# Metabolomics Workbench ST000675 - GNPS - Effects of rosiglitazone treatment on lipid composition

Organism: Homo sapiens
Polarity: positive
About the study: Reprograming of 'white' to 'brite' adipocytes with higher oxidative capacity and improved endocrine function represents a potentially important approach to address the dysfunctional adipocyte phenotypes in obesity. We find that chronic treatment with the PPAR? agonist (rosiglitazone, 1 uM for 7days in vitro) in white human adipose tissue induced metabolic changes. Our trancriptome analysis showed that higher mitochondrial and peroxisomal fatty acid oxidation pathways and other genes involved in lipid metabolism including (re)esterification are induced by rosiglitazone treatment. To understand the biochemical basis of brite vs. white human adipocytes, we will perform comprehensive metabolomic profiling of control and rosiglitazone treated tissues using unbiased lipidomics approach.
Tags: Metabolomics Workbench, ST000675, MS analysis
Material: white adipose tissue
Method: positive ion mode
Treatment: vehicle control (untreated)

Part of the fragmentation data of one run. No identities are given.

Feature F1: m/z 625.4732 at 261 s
59.065, 8 / 224.053, 4 / 266.995, 2 / 295.102, 6 / 335.182, 5 / 439.108, 5 / 454.130, 11 / 496.160, 6 / 496.178, 11 / 510.180, 11 / 552.218, 10 / 552.244, 12 / 565.264, 10 / 608.300, 100

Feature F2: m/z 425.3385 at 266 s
59.063, 3 / 88.114, 23 / 88.123, 4 / 105.075, 3 / 127.092, 2 / 155.014, 7 / 172.983, 8 / 215.026, 5 / 216.970, 3 / 233.035, 1 / 260.985, 1 / 277.031, 3 / 365.016, 12 / 425.343, 100

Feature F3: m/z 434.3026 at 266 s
102.127, 8 / 121.103, 35 / 201.114, 11 / 216.133, 49 / 216.146, 70 / 378.233, 46 / 378.249, 100 / 390.029, 31 / 417.164, 85

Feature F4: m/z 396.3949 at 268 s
59.063, 95 / 70.068, 5 / 88.115, 4 / 102.093, 6 / 107.089, 4 / 143.152, 10 / 147.115, 2 / 161.129, 8 / 209.129, 6 / 253.162, 16 / 253.169, 7 / 275.931, 14 / 292.004, 11 / 295.175, 4 / 295.198, 35 / 313.180, 11 / 351.338, 23 / 378.361, 12 / 379.205, 12 / 379.261, 100 / 379.306, 36 / 379.357, 20 / 396.398, 94

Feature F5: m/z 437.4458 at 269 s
71.086, 4 / 88.114, 5 / 100.115, 3 / 149.023, 61 / 150.026, 34 / 167.035, 13 / 168.037, 4 / 256.962, 9 / 262.153, 6 / 279.162, 12 / 280.165, 9 / 294.173, 3 / 309.171, 6 / 353.208, 3 / 354.207, 2 / 365.230, 17 / 377.164, 3 / 377.203, 3 / 379.205, 3 / 381.266, 20 / 391.288, 9 / 392.288, 100 / 396.149, 2 / 419.167, 2 / 419.375, 2 / 420.172, 15 / 420.320, 31 / 437.445, 6

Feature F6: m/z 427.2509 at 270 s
164.985, 31 / 178.998, 5 / 427.249, 100

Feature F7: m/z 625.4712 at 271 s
59.066, 13 / 105.070, 14 / 119.084, 25 / 119.090, 4 / 385.299, 7 / 509.234, 16 / 565.291, 29 / 625.468, 100

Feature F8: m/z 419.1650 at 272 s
57.071, 3 / 85.104, 3 / 127.145, 2 / 128.948, 2 / 149.016, 6 / 149.029, 18 / 231.009, 9 / 273.221, 15 / 275.166, 8 / 279.115, 8 / 281.127, 8 / 293.172, 5 / 307.045, 11 / 337.177, 6 / 337.196, 8 / 362.088, 9 / 362.112, 3 / 363.100, 6 / 419.159, 100

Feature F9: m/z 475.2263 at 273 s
147.021, 7 / 147.116, 3 / 148.023, 2 / 165.029, 2 / 215.143, 3 / 223.052, 3 / 229.005, 3 / 279.112, 3 / 279.123, 4 / 305.040, 5 / 307.053, 3 / 335.172, 6 / 361.095, 6 / 362.100, 7 / 363.111, 7 / 417.160, 16 / 418.160, 30 / 419.165, 100 / 475.227, 64

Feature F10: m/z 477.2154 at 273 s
159.080, 3 / 193.041, 2 / 205.040, 2 / 213.165, 3 / 215.143, 10 / 223.052, 14 / 243.175, 4 / 271.207, 16 / 279.115, 24 / 305.035, 13 / 335.179, 47 / 361.098, 33 / 417.161, 100 / 477.219, 7

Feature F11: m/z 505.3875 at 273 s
59.063, 2 / 215.141, 4 / 223.054, 8 / 243.175, 13 / 271.196, 22 / 279.114, 50 / 335.173, 33 / 361.102, 60 / 385.349, 11 / 417.167, 17 / 417.362, 28 / 417.376, 11 / 445.357, 19 / 445.370, 55 / 464.319, 6 / 505.392, 100

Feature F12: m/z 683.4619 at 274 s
223.054, 2 / 272.211, 3 / 279.115, 2 / 280.123, 2 / 455.132, 4 / 509.177, 5 / 510.184, 9 / 510.203, 5 / 511.192, 21 / 565.239, 3 / 566.262, 3 / 567.256, 17 / 621.313, 7 / 622.297, 7 / 622.323, 12 / 622.355, 2 / 623.320, 100 / 683.468, 16

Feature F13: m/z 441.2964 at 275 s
353.029, 5 / 441.297, 100

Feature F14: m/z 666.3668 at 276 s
279.116, 2 / 335.180, 2 / 433.153, 3 / 453.124, 3 / 509.187, 11 / 565.246, 9 / 621.311, 100 / 666.369, 100

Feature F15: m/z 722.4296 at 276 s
102.129, 17 / 433.157, 2 / 509.186, 7 / 565.249, 4 / 621.311, 89 / 722.425, 100

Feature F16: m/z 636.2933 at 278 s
335.178, 9 / 509.189, 47 / 565.222, 4 / 565.247, 40 / 619.276, 9 / 619.297, 9 / 621.306, 100 / 621.328, 8

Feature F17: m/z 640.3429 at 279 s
223.053, 2 / 336.182, 2 / 454.126, 3 / 455.129, 4 / 510.190, 10 / 511.192, 19 / 566.254, 5 / 567.255, 17 / 622.315, 6 / 623.317, 100 / 640.344, 17

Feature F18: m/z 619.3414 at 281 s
293.086, 21 / 337.152, 100 / 432.303, 26 / 565.269, 22 / 619.345, 23

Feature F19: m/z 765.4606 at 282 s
143.117, 3 / 143.155, 87 / 144.108, 5 / 144.157, 46 / 145.098, 7 / 145.134, 3 / 145.161, 7 / 335.173, 4 / 509.183, 8 / 510.185, 4 / 565.254, 3 / 566.250, 3 / 566.272, 9 / 621.320, 19 / 622.311, 64 / 643.286, 24 / 645.284, 12 / 664.312, 7 / 705.262, 6 / 705.275, 5 / 705.307, 20 / 724.259, 3 / 747.462, 3 / 748.550, 6 / 765.459, 100

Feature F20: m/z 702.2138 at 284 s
147.066, 1 / 149.047, 2 / 184.070, 2 / 190.995, 2 / 207.035, 3 / 221.081, 2 / 223.063, 12 / 266.998, 16 / 268.974, 1 / 281.052, 18 / 297.083, 8 / 309.287, 2 / 324.983, 4 / 341.018, 30 / 355.068, 58 / 371.102, 57 / 415.019, 2 / 415.044, 2 / 429.090, 38 / 445.120, 40 / 463.114, 2 / 503.108, 2 / 519.136, 6 / 643.289, 6 / 643.308, 2 / 644.302, 9 / 667.164, 12 / 702.213, 100

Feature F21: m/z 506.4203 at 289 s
88.078, 4 / 88.114, 100 / 177.090, 7 / 193.124, 4 / 250.192, 9 / 264.206, 6 / 291.192, 5 / 291.225, 6 / 320.234, 5 / 339.325, 4 / 345.173, 6 / 348.309, 8 / 362.317, 6 / 377.087, 10 / 385.998, 6 / 386.344, 5 / 390.309, 4 / 400.364, 12 / 404.344, 4 / 404.366, 11 / 417.377, 6 / 418.379, 45 / 428.382, 6 / 445.355, 8 / 446.375, 57 / 488.363, 5 / 489.428, 7 / 504.807, 8

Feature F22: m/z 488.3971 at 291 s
57.073, 4 / 88.115, 4 / 88.121, 5 / 145.051, 4 / 263.081, 2 / 264.180, 3 / 327.254, 100 / 375.196, 9 / 376.206, 9 / 376.226, 4 / 428.360, 4 / 431.276, 2 / 432.277, 3 / 453.358, 9 / 470.353, 2 / 470.379, 14 / 471.339, 2

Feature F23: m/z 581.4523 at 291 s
59.065, 14 / 335.126, 6 / 457.205, 7 / 521.446, 11 / 523.419, 3 / 581.446, 100

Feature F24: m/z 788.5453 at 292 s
167.158, 3 / 168.146, 4 / 219.171, 5 / 309.267, 2 / 334.186, 3 / 335.259, 31 / 337.273, 100 / 339.290, 32 / 352.190, 5 / 552.332, 6 / 552.348, 4 / 570.363, 5 / 599.486, 8 / 603.537, 11 / 621.310, 4 / 726.380, 4 / 753.494, 6 / 753.518, 4 / 770.518, 5 / 771.503, 17 / 771.528, 18 / 788.535, 62

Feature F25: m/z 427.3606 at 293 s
59.065, 3 / 165.090, 24 / 203.103, 3 / 205.124, 5 / 345.275, 3 / 367.001, 7 / 385.346, 9 / 410.338, 12 / 427.360, 100

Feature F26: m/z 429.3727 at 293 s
88.115, 2 / 165.090, 100 / 205.119, 20 / 429.367, 56

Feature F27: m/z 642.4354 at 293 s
103.051, 3 / 105.072, 11 / 239.237, 2 / 385.294, 15 / 505.361, 12 / 507.400, 2 / 625.336, 13 / 625.380, 14 / 625.414, 100 / 642.441, 47

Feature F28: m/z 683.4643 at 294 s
59.068, 12 / 409.254, 5 / 410.260, 2 / 455.128, 2 / 468.376, 6 / 511.197, 8 / 566.250, 8 / 567.255, 8 / 623.301, 29 / 623.333, 17 / 666.338, 5 / 683.460, 100

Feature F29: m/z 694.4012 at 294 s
74.097, 9 / 579.538, 22 / 694.398, 100

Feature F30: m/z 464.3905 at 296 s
74.097, 26 / 74.103, 10 / 149.026, 15 / 165.090, 59 / 207.030, 17 / 223.060, 54 / 279.138, 30 / 341.021, 22 / 342.007, 22 / 342.022, 22 / 343.012, 100 / 419.318, 74 / 446.365, 89 / 446.399, 13

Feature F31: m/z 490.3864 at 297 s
83.088, 2 / 83.096, 2 / 88.113, 5 / 100.116, 19 / 457.371, 2 / 473.278, 10 / 490.387, 100

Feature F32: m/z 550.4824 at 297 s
88.113, 100 / 438.202, 36 / 490.268, 19 / 494.253, 10 / 509.239, 39

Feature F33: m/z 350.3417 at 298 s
112.082, 4 / 113.065, 10 / 184.174, 9 / 208.156, 2 / 267.185, 4 / 267.247, 3 / 333.009, 8 / 350.340, 100

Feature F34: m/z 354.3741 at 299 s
88.111, 22 / 101.060, 8 / 103.075, 39 / 175.133, 10 / 294.211, 53 / 337.236, 100

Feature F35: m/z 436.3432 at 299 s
71.092, 4 / 127.148, 3 / 149.023, 71 / 167.025, 2 / 167.035, 5 / 261.157, 2 / 279.159, 6 / 391.287, 46 / 391.307, 5 / 419.311, 32 / 436.337, 100

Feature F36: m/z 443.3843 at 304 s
59.062, 13 / 88.111, 5 / 139.076, 20 / 165.094, 100 / 166.090, 49 / 339.010, 31 / 383.010, 67 / 383.322, 11 / 407.353, 46 / 425.385, 12

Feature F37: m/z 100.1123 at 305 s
53.043, 12 / 55.058, 89 / 55.083, 3 / 58.069, 12 / 59.067, 6 / 83.087, 95 / 100.115, 100

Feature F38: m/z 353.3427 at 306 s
139.069, 25 / 252.136, 100 / 270.165, 69

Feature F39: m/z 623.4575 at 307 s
59.064, 6 / 133.067, 3 / 203.141, 4 / 216.142, 7 / 223.058, 16 / 272.216, 4 / 273.210, 3 / 277.195, 3 / 280.115, 10 / 336.177, 16 / 337.278, 3 / 367.258, 7 / 453.119, 2 / 454.119, 8 / 455.135, 19 / 510.187, 20 / 511.196, 28 / 565.391, 24 / 565.406, 11 / 566.240, 8 / 567.220, 2 / 567.246, 4 / 567.265, 12 / 623.456, 100

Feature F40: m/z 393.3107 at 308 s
59.069, 4 / 149.022, 45 / 150.026, 100 / 151.027, 18 / 167.024, 3 / 169.038, 9 / 268.185, 32 / 281.163, 8

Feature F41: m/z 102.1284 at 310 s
58.069, 5 / 58.080, 1 / 60.048, 57 / 60.084, 16 / 72.083, 2 / 74.100, 5 / 102.130, 100

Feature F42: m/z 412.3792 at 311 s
71.083, 2 / 100.116, 12 / 297.277, 25 / 325.199, 5 / 395.207, 11 / 395.387, 69 / 412.374, 100

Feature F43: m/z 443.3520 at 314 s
88.111, 1 / 139.074, 5 / 177.163, 3 / 193.152, 1 / 249.261, 7 / 287.276, 4 / 305.283, 4 / 323.227, 11 / 339.013, 17 / 383.336, 13 / 443.350, 100

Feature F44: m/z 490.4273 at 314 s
100.108, 31 / 100.118, 57 / 165.091, 71 / 389.305, 24 / 429.355, 26 / 490.432, 100

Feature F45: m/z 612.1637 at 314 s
207.033, 15 / 223.062, 28 / 265.006, 4 / 265.024, 4 / 266.996, 10 / 281.053, 90 / 297.083, 49 / 299.074, 3 / 355.067, 88 / 373.083, 7 / 487.050, 24 / 595.138, 37 / 612.169, 100

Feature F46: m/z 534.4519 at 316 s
88.118, 10 / 106.087, 18 / 368.997, 12 / 411.099, 18 / 427.085, 18 / 429.362, 4 / 534.454, 100

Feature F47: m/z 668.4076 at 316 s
159.079, 10 / 215.137, 4 / 215.151, 4 / 231.078, 7 / 253.125, 10 / 271.207, 5 / 539.259, 17 / 595.313, 52 / 622.328, 4 / 623.322, 23 / 623.390, 3 / 633.496, 5 / 651.382, 100 / 651.429, 2 / 668.409, 23

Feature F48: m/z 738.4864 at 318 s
88.113, 8 / 118.123, 2 / 237.217, 2 / 239.230, 3 / 309.276, 2 / 549.490, 100 / 721.500, 14 / 738.486, 79

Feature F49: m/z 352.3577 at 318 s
74.096, 3 / 84.082, 1 / 115.038, 3 / 210.160, 3 / 274.948, 3 / 279.092, 16 / 292.168, 4 / 310.175, 3 / 335.290, 3 / 352.358, 100

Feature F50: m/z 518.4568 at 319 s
88.112, 18 / 88.125, 4 / 431.346, 15 / 435.188, 4 / 518.452, 100

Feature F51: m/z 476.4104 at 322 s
167.076, 13 / 207.094, 6 / 363.172, 10 / 364.176, 5 / 364.258, 7 / 393.256, 8 / 431.356, 100 / 441.391, 48 / 459.277, 7 / 459.357, 3 / 476.414, 33
